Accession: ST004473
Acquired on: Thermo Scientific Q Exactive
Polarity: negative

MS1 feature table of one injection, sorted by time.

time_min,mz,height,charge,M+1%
1.07,115.007,2.3e5,-,-
1.09,100.946,1.0e6,-,-
1.09,179.038,8.0e5,-,-
1.09,116.973,6.6e5,-,-
1.09,132.868,4.8e5,-,-
1.09,92.928,3.5e5,-,-
1.09,115.004,3.5e5,-,-
1.09,103.004,2.7e5,-,-
1.09,129.019,2.5e5,-,-
1.09,130.957,2.5e5,-,-
1.09,94.925,2.3e5,-,-
1.09,118.970,2.2e5,-,-
1.17,115.007,2.2e5,-,-
1.26,100.946,1.1e6,-,-
1.26,179.038,8.5e5,-,-
1.26,116.973,8.4e5,-,-
1.26,92.928,5.8e5,-,-
1.26,172.958,5.0e5,-,-
1.26,132.868,4.6e5,-,-
1.26,118.970,2.8e5,-,-
1.26,103.004,2.8e5,-,-
1.26,129.019,2.8e5,-,-
1.26,130.957,2.7e5,-,-
1.26,223.020,2.5e5,-,-
1.30,114.936,2.3e5,-,-
1.35,179.038,6.4e5,-,-
1.38,179.038,5.8e5,-,-
1.46,122.025,2.5e5,-,-
1.56,115.007,2.3e5,-,-
1.58,179.038,4.7e5,-,-
1.67,179.038,5.0e5,-,-
1.72,116.929,4.9e5,-,-
1.72,179.038,4.8e5,-,-
1.74,194.906,4.1e5,-,-
1.78,179.038,5.0e5,-,-
1.85,273.127,4.5e5,-,-
1.87,98.949,1.8e6,-,-
1.88,100.946,5.8e5,-,-
1.89,649.125,3.3e5,1,38
1.89,498.931,2.3e5,-,-
1.92,239.997,6.0e5,-,-
1.93,421.227,7.0e5,1,23
1.93,293.180,5.2e5,1,16
1.94,309.175,4.6e5,1,17
1.94,212.002,2.7e5,-,-
1.94,353.201,2.2e5,1,19
1.94,242.911,9.3e5,-,-
1.94,243.032,4.0e5,-,-
1.95,489.278,4.4e5,1,32
1.95,340.204,1.6e6,1,11
1.95,240.914,1.4e6,-,-
1.95,279.164,3.5e5,-,-
1.95,535.284,3.1e5,1,34
1.95,417.211,3.1e5,-,-
1.96,387.185,2.6e5,1,22
1.97,172.991,1.1e6,1,7
1.97,332.174,2.6e5,2,38
1.99,249.150,7.1e5,-,-
1.99,250.145,5.2e5,-,-
2.00,483.170,5.1e5,1,27
2.00,504.945,3.9e5,1,23
2.00,235.098,3.2e5,-,-
2.00,313.175,2.8e5,-,-
2.00,323.169,2.8e5,-,-
2.01,182.010,2.7e5,-,-
2.01,253.966,6.7e5,2,19
2.02,385.131,4.1e5,-,-
2.02,228.913,2.9e5,-,-
2.02,263.165,2.8e5,1,20
2.02,308.120,2.6e5,2,29
2.02,316.117,2.5e5,2,39
2.04,307.159,3.5e5,1,17
2.04,316.135,2.3e5,2,35
2.04,865.503,4.6e5,-,-
2.04,261.150,2.2e5,-,-
2.05,321.175,1.1e6,-,-
2.05,277.185,3.4e5,-,-
2.05,297.244,2.4e5,-,-
2.06,866.506,2.7e5,-,-
2.06,223.134,7.0e5,-,-
2.06,195.030,4.7e5,-,-
2.06,193.087,4.6e5,1,16
2.06,221.046,4.3e5,1,13
2.06,230.013,4.2e5,-,-
2.06,315.073,2.8e5,-,-
2.07,299.078,1.4e6,1,15
2.07,269.213,3.4e5,-,-
2.09,293.631,7.4e5,2,33
2.09,398.336,2.4e5,-,-
2.09,299.095,2.3e5,-,-
2.10,286.623,1.4e6,2,32
2.10,292.623,1.2e6,2,31
2.10,432.222,8.7e5,1,28
2.10,291.615,5.5e5,2,32
2.10,268.998,3.9e5,-,-
2.11,285.615,6.1e5,2,34
2.11,235.061,2.2e5,-,-
2.11,207.066,3.5e5,-,-
2.11,551.268,3.1e5,1,40
2.12,411.348,4.6e5,1,26
